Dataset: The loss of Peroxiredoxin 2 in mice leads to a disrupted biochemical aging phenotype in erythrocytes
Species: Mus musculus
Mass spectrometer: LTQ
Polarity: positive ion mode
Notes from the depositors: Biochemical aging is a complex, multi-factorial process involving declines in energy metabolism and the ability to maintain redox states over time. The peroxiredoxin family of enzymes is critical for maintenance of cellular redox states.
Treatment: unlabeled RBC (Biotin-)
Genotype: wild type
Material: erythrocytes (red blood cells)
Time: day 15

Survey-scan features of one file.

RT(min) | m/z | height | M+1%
5.29 | 672.9 | 2.8e4 | -
5.29 | 550.4 | 2.4e4 | -
5.29 | 805.4 | 8.1e4 | -
5.29 | 850.8 | 7.5e4 | -
5.29 | 824.4 | 6.5e4 | -
5.29 | 722.9 | 6.4e4 | -
5.29 | 832.3 | 5.2e4 | -
5.29 | 712.9 | 4.7e4 | -
5.29 | 719.1 | 3.8e4 | -
5.29 | 688.5 | 3.5e4 | -
5.29 | 874.6 | 3.2e4 | 79
5.29 | 768.8 | 2.5e4 | -
5.29 | 849.5 | 2.1e4 | -
5.29 | 737.0 | 1.6e4 | -
5.30 | 436.9 | 8.1e4 | -
5.30 | 482.0 | 7.9e4 | -
5.30 | 713.8 | 7.5e4 | 32
5.30 | 834.3 | 7.4e4 | -
5.30 | 855.9 | 6.9e4 | -
5.30 | 295.3 | 6.5e4 | -
5.30 | 803.2 | 4.6e4 | -
5.30 | 334.2 | 3.4e4 | -
5.30 | 694.9 | 3.4e4 | 69
5.30 | 250.5 | 2.8e4 | -
5.30 | 594.2 | 2.8e4 | -
5.30 | 797.6 | 2.8e4 | -
5.30 | 296.2 | 2.7e4 | -
5.30 | 716.6 | 2.4e4 | -
5.30 | 524.3 | 2.3e4 | -
5.30 | 588.8 | 2.0e4 | -
5.30 | 865.9 | 2.0e4 | -
5.30 | 509.4 | 1.9e4 | -
5.30 | 878.6 | 1.9e4 | -
5.30 | 513.2 | 1.4e4 | -
5.30 | 829.6 | 7.7e4 | -
5.30 | 830.7 | 7.2e4 | -
5.30 | 244.1 | 4.9e4 | -
5.30 | 723.3 | 4.6e4 | -
5.30 | 836.7 | 4.5e4 | 71
5.30 | 698.3 | 3.8e4 | -
5.30 | 668.1 | 3.4e4 | -
5.30 | 618.1 | 2.9e4 | -
5.30 | 179.2 | 2.6e4 | -
5.30 | 681.6 | 1.9e4 | -
5.30 | 194.3 | 1.8e4 | -
5.30 | 525.0 | 1.7e4 | -
5.30 | 725.6 | 1.4e4 | -
5.31 | 458.0 | 6.8e4 | -
5.31 | 258.2 | 5.5e4 | -
5.31 | 415.4 | 5.2e4 | -
5.31 | 831.2 | 4.3e4 | -
5.31 | 850.4 | 4.2e4 | -
5.31 | 819.3 | 3.7e4 | -
5.31 | 259.2 | 3.6e4 | -
5.31 | 711.0 | 3.3e4 | 63
5.31 | 294.2 | 2.9e4 | -
5.31 | 795.7 | 2.5e4 | -
5.31 | 530.5 | 2.0e4 | -
5.31 | 903.7 | 2.0e4 | -
5.31 | 596.3 | 1.9e4 | -
5.31 | 252.3 | 1.7e4 | -
5.31 | 571.0 | 1.2e4 | -
5.32 | 371.4 | 4.6e4 | -
5.32 | 732.6 | 3.4e4 | -
5.32 | 762.4 | 3.3e4 | -
5.32 | 575.4 | 2.9e4 | -
5.32 | 652.4 | 2.8e4 | -
5.32 | 700.6 | 2.2e4 | -
5.32 | 749.7 | 2.1e4 | -
5.32 | 531.4 | 1.9e4 | -
5.32 | 514.2 | 1.8e4 | -
5.32 | 780.7 | 1.8e4 | -
5.32 | 612.5 | 1.7e4 | -
5.32 | 708.1 | 1.6e4 | -
5.33 | 727.3 | 6.8e4 | -
5.33 | 390.4 | 4.8e4 | -
5.33 | 299.3 | 4.8e4 | -
5.33 | 574.3 | 4.6e4 | -
5.33 | 630.6 | 4.5e4 | -
5.33 | 702.3 | 3.8e4 | -
5.33 | 705.9 | 2.8e4 | -
5.33 | 160.3 | 2.8e4 | -
5.33 | 701.3 | 2.0e4 | -
5.33 | 545.5 | 1.8e4 | -
5.33 | 887.5 | 1.6e4 | -
5.33 | 476.3 | 5.8e4 | -
5.33 | 727.8 | 4.7e4 | -
5.33 | 104.2 | 4.3e4 | -
5.33 | 732.2 | 3.6e4 | -
5.33 | 807.4 | 3.0e4 | -
5.33 | 657.4 | 2.3e4 | -
5.33 | 597.1 | 2.3e4 | -
5.33 | 242.3 | 2.3e4 | -
5.33 | 517.4 | 2.2e4 | -
5.33 | 543.5 | 1.7e4 | -
5.33 | 226.3 | 1.7e4 | -
5.33 | 668.5 | 1.7e4 | -
5.33 | 563.4 | 1.5e4 | -
5.33 | 554.8 | 1.5e4 | -
5.34 | 610.2 | 5.3e4 | 50
5.34 | 286.2 | 4.9e4 | -
5.34 | 378.3 | 4.9e4 | -
5.34 | 703.3 | 3.0e4 | -
5.34 | 211.2 | 2.6e4 | -
5.34 | 650.7 | 2.4e4 | -
5.34 | 381.3 | 8.5e4 | -
5.34 | 756.6 | 7.9e4 | -
5.34 | 798.7 | 4.1e4 | -
5.34 | 164.3 | 4.1e4 | -
5.34 | 511.5 | 4.1e4 | -
5.34 | 823.4 | 3.6e4 | -
5.34 | 506.3 | 3.6e4 | -
5.34 | 644.5 | 3.5e4 | -
5.34 | 505.4 | 3.2e4 | -
5.34 | 848.5 | 3.1e4 | -
5.34 | 507.4 | 2.6e4 | -
5.34 | 193.1 | 2.4e4 | -
5.34 | 672.4 | 2.0e4 | -
5.34 | 568.2 | 1.9e4 | -
5.34 | 581.4 | 1.8e4 | -
5.34 | 131.2 | 1.7e4 | -
5.34 | 605.6 | 1.6e4 | -
5.35 | 291.2 | 6.7e4 | -
5.35 | 758.9 | 6.5e4 | -
5.35 | 768.4 | 3.9e4 | -
5.35 | 802.8 | 2.9e4 | -
5.35 | 662.4 | 2.5e4 | -
5.35 | 374.2 | 2.4e4 | -
5.35 | 733.4 | 2.2e4 | -
5.35 | 635.2 | 2.1e4 | -
5.35 | 771.7 | 1.8e4 | -
5.36 | 273.2 | 7.1e4 | -
5.36 | 716.2 | 4.0e4 | 68
5.36 | 462.3 | 2.8e4 | -
5.36 | 680.4 | 2.7e4 | -
5.36 | 822.7 | 2.4e4 | -
5.36 | 679.5 | 2.3e4 | -
5.36 | 100.2 | 2.0e4 | -
5.36 | 647.4 | 2.0e4 | -
5.36 | 513.5 | 1.9e4 | -
5.36 | 845.0 | 1.8e4 | -
5.36 | 398.2 | 7.8e4 | -
5.36 | 300.1 | 7.6e4 | -
5.36 | 200.9 | 6.1e4 | -
5.36 | 343.4 | 5.2e4 | -
5.36 | 392.2 | 4.9e4 | -
5.36 | 168.2 | 4.3e4 | -
5.36 | 788.1 | 4.0e4 | -
5.36 | 240.2 | 3.2e4 | -
5.36 | 651.4 | 2.6e4 | -
5.36 | 225.2 | 2.4e4 | -
5.36 | 773.6 | 2.2e4 | -
5.36 | 512.4 | 2.2e4 | -
5.36 | 691.4 | 2.1e4 | -
5.36 | 508.4 | 2.0e4 | -
5.36 | 191.2 | 2.0e4 | -
5.36 | 710.5 | 1.9e4 | -
5.36 | 153.2 | 1.4e4 | -
5.37 | 302.2 | 8.2e4 | -
5.37 | 387.3 | 6.4e4 | -
5.37 | 787.7 | 5.9e4 | -
5.37 | 785.5 | 5.7e4 | -
5.37 | 500.2 | 4.6e4 | -
5.37 | 784.5 | 4.3e4 | -
5.37 | 287.2 | 4.2e4 | -
5.37 | 775.5 | 3.7e4 | 68
5.37 | 790.5 | 3.4e4 | -
5.37 | 486.2 | 3.2e4 | -
5.37 | 480.1 | 3.0e4 | -
5.37 | 237.2 | 2.0e4 | -
5.37 | 146.2 | 1.3e4 | -
5.38 | 303.3 | 7.2e4 | -
5.38 | 309.3 | 7.2e4 | -
5.38 | 379.4 | 7.1e4 | -
5.38 | 271.2 | 6.7e4 | -
5.38 | 458.2 | 6.3e4 | -
5.38 | 796.6 | 4.9e4 | -
5.38 | 363.2 | 4.4e4 | -
5.38 | 859.5 | 3.6e4 | -
5.38 | 241.2 | 3.6e4 | -
5.38 | 876.5 | 2.7e4 | -
5.38 | 752.6 | 2.3e4 | -
5.38 | 730.2 | 2.3e4 | -
5.38 | 465.3 | 2.0e4 | -
5.38 | 726.4 | 1.8e4 | -
5.38 | 519.5 | 7.7e4 | -
5.38 | 532.3 | 3.5e4 | -
5.38 | 638.1 | 3.2e4 | -
5.38 | 317.2 | 3.2e4 | -
5.38 | 463.3 | 3.2e4 | -
5.38 | 664.5 | 2.9e4 | -
5.38 | 537.3 | 2.7e4 | -
5.38 | 875.6 | 1.8e4 | -
5.38 | 192.2 | 1.4e4 | -
5.38 | 220.2 | 1.2e4 | -
5.39 | 449.4 | 5.2e4 | -
5.39 | 807.6 | 4.0e4 | -
5.39 | 493.4 | 3.5e4 | -
5.39 | 268.2 | 2.9e4 | -
5.39 | 457.3 | 2.7e4 | -
5.39 | 485.4 | 2.4e4 | -
5.39 | 755.4 | 1.9e4 | -
5.39 | 221.2 | 1.9e4 | -
5.39 | 693.8 | 1.9e4 | -
5.39 | 219.2 | 1.4e4 | -
5.40 | 348.1 | 7.5e4 | -
5.40 | 840.5 | 7.2e4 | -
5.40 | 432.3 | 6.4e4 | -
5.40 | 808.7 | 5.1e4 | -
5.40 | 217.2 | 3.9e4 | -
5.40 | 828.9 | 3.7e4 | -
5.40 | 437.2 | 3.7e4 | -
5.40 | 831.9 | 3.6e4 | -
5.40 | 795.7 | 3.5e4 | -
5.40 | 861.6 | 3.5e4 | -
5.40 | 533.5 | 3.5e4 | -
5.40 | 850.9 | 3.3e4 | -
5.40 | 820.8 | 3.2e4 | -
5.40 | 849.7 | 3.0e4 | -
5.40 | 847.7 | 2.7e4 | -
5.40 | 717.9 | 2.6e4 | -
5.40 | 669.4 | 2.4e4 | -
5.40 | 803.3 | 2.2e4 | -
5.40 | 696.5 | 2.2e4 | -
5.40 | 236.2 | 2.0e4 | -
5.40 | 714.0 | 1.5e4 | -
5.40 | 352.1 | 5.4e4 | -
5.40 | 264.2 | 5.2e4 | -
5.40 | 347.3 | 5.1e4 | -
5.40 | 720.4 | 4.2e4 | -
5.40 | 349.2 | 3.6e4 | -
5.40 | 845.7 | 3.1e4 | 70
5.40 | 761.5 | 2.6e4 | -
5.40 | 672.6 | 2.5e4 | -
5.41 | 315.2 | 3.9e4 | -
5.41 | 539.5 | 2.8e4 | -
5.41 | 562.3 | 2.6e4 | -
5.41 | 190.2 | 2.6e4 | -
5.41 | 218.2 | 1.7e4 | -
5.41 | 745.5 | 1.6e4 | -
5.42 | 488.2 | 6.3e4 | -
5.42 | 390.4 | 5.8e4 | -
5.42 | 316.2 | 5.1e4 | -
5.42 | 534.2 | 5.1e4 | 52
5.42 | 166.1 | 4.3e4 | -
5.42 | 817.7 | 2.8e4 | -
5.42 | 494.3 | 2.6e4 | -
5.42 | 568.3 | 8.2e4 | 34
5.42 | 399.5 | 7.0e4 | -
5.42 | 794.5 | 4.6e4 | -
5.42 | 285.2 | 4.0e4 | -
5.42 | 872.6 | 3.4e4 | -
5.42 | 499.5 | 3.1e4 | -
5.42 | 374.1 | 2.4e4 | -
5.42 | 514.1 | 2.4e4 | -
5.42 | 573.5 | 2.0e4 | -
5.42 | 586.3 | 1.9e4 | -
5.42 | 158.2 | 1.8e4 | -
5.42 | 893.8 | 1.6e4 | -
5.43 | 824.7 | 5.4e4 | -
5.43 | 795.5 | 4.1e4 | -
5.43 | 823.7 | 3.7e4 | -
5.43 | 866.5 | 2.8e4 | -
5.43 | 798.5 | 2.7e4 | -
5.43 | 540.3 | 2.3e4 | -
5.43 | 750.4 | 2.2e4 | -
5.43 | 282.2 | 1.9e4 | -
5.43 | 566.3 | 8.5e4 | -
5.43 | 421.8 | 6.3e4 | -
5.43 | 263.2 | 5.7e4 | -
5.43 | 721.7 | 3.5e4 | -
5.43 | 781.8 | 3.3e4 | -
5.43 | 771.1 | 2.6e4 | -
5.43 | 856.9 | 2.6e4 | -
5.43 | 601.3 | 2.4e4 | -
5.43 | 910.2 | 2.2e4 | -
5.43 | 702.8 | 1.9e4 | -
5.43 | 564.3 | 1.8e4 | -
5.43 | 625.6 | 1.4e4 | -
5.43 | 626.7 | 1.2e4 | -
5.44 | 302.2 | 6.5e4 | -
5.44 | 443.6 | 6.1e4 | -
5.44 | 461.4 | 5.4e4 | -
5.44 | 558.3 | 2.3e4 | -
5.44 | 942.5 | 1.9e4 | -
5.45 | 283.2 | 5.4e4 | -
5.45 | 854.5 | 4.3e4 | 55
5.45 | 480.4 | 4.3e4 | -
5.45 | 317.4 | 3.9e4 | -
5.45 | 517.3 | 3.0e4 | -
5.45 | 609.4 | 3.0e4 | -
5.45 | 570.2 | 2.9e4 | 58
5.45 | 801.6 | 2.7e4 | -
5.45 | 841.4 | 2.7e4 | -
5.45 | 515.8 | 2.2e4 | -
5.45 | 556.4 | 2.0e4 | -
5.45 | 788.6 | 2.0e4 | -
5.45 | 719.5 | 1.6e4 | -
5.45 | 839.7 | 7.2e4 | -
5.45 | 486.2 | 5.8e4 | -
5.45 | 771.6 | 5.0e4 | -
5.45 | 727.6 | 3.6e4 | -
5.45 | 659.2 | 2.4e4 | -
5.45 | 406.2 | 2.4e4 | -
5.45 | 726.7 | 2.4e4 | -
5.45 | 697.3 | 2.4e4 | -
5.45 | 860.5 | 2.4e4 | -
5.45 | 730.9 | 2.1e4 | -
5.45 | 865.9 | 1.8e4 | -
5.45 | 277.3 | 1.6e4 | -
5.46 | 683.6 | 7.0e4 | 35
5.46 | 766.5 | 6.1e4 | 76
5.46 | 379.2 | 5.7e4 | -
5.46 | 319.3 | 5.2e4 | -
5.46 | 797.7 | 3.7e4 | -
5.46 | 710.4 | 2.6e4 | -
5.46 | 762.6 | 2.5e4 | -
5.46 | 901.5 | 2.1e4 | -
5.47 | 639.6 | 6.0e4 | -
5.47 | 550.4 | 5.1e4 | -
5.47 | 646.7 | 4.8e4 | -
5.47 | 160.4 | 4.0e4 | -
5.47 | 437.2 | 3.4e4 | -
5.47 | 779.4 | 2.9e4 | -
5.47 | 647.3 | 2.8e4 | -
5.47 | 680.5 | 2.6e4 | -
5.47 | 267.2 | 2.6e4 | -
5.47 | 760.6 | 2.5e4 | -
5.47 | 193.1 | 1.9e4 | -
5.47 | 350.3 | 1.8e4 | -
5.47 | 765.7 | 1.8e4 | -
5.47 | 899.7 | 1.8e4 | -
5.47 | 488.1 | 1.6e4 | -
5.47 | 557.4 | 1.6e4 | -
5.47 | 833.8 | 7.1e4 | -
5.47 | 326.3 | 5.0e4 | -
5.47 | 409.2 | 4.4e4 | -
5.47 | 485.4 | 3.8e4 | -
5.47 | 577.6 | 3.8e4 | 52
5.47 | 184.1 | 3.7e4 | -
5.47 | 310.2 | 3.6e4 | -
5.47 | 404.3 | 3.5e4 | -
5.48 | 852.5 | 7.3e4 | 84
5.48 | 322.3 | 7.2e4 | -
5.48 | 724.0 | 5.0e4 | -
5.48 | 511.5 | 4.8e4 | -
5.48 | 628.5 | 4.4e4 | -
5.48 | 369.4 | 4.3e4 | -
5.48 | 824.1 | 4.1e4 | -
5.48 | 364.2 | 3.8e4 | -
5.48 | 717.5 | 3.5e4 | -
5.48 | 741.5 | 3.3e4 | -
5.48 | 789.6 | 2.9e4 | -
5.48 | 513.3 | 2.7e4 | -
5.48 | 847.4 | 2.6e4 | -
5.48 | 630.4 | 2.5e4 | -
5.48 | 711.3 | 2.5e4 | -
5.48 | 242.3 | 1.9e4 | -
5.48 | 705.6 | 1.6e4 | -
5.48 | 261.3 | 1.3e4 | -
5.49 | 365.1 | 6.2e4 | -
5.49 | 629.0 | 3.9e4 | -
5.49 | 483.3 | 3.4e4 | -
5.49 | 672.4 | 3.0e4 | -
5.49 | 785.7 | 2.4e4 | -
5.49 | 716.7 | 2.4e4 | -
5.49 | 914.3 | 2.1e4 | 64
5.49 | 844.9 | 1.8e4 | -
5.49 | 131.2 | 1.3e4 | -
5.49 | 233.1 | 9.8e3 | -
5.49 | 752.4 | 6.9e4 | -
5.49 | 505.3 | 6.7e4 | -
5.49 | 424.2 | 6.5e4 | -
5.49 | 622.2 | 3.4e4 | -
5.49 | 510.4 | 2.9e4 | -
5.49 | 909.5 | 1.3e4 | -
5.50 | 840.4 | 7.2e4 | -
5.50 | 500.3 | 6.2e4 | -
5.50 | 822.7 | 6.0e4 | -
5.50 | 450.3 | 4.5e4 | -
5.50 | 321.2 | 4.2e4 | -
5.50 | 808.1 | 3.9e4 | -
5.50 | 783.6 | 3.0e4 | -
5.50 | 736.4 | 2.6e4 | -
5.50 | 763.6 | 2.3e4 | -
5.50 | 178.2 | 2.0e4 | -
5.50 | 802.3 | 1.9e4 | -
5.51 | 842.6 | 8.4e4 | 82
5.51 | 303.3 | 7.3e4 | -
5.51 | 516.3 | 5.8e4 | -
5.51 | 751.9 | 5.8e4 | -
5.51 | 320.2 | 4.5e4 | -
5.51 | 832.5 | 4.1e4 | -
5.51 | 604.4 | 3.4e4 | -
5.51 | 476.3 | 6.6e4 | -
5.51 | 865.6 | 4.4e4 | -
5.51 | 560.4 | 3.1e4 | -
5.51 | 133.1 | 3.1e4 | -
5.51 | 493.4 | 1.4e4 | -
5.52 | 453.4 | 8.1e4 | -
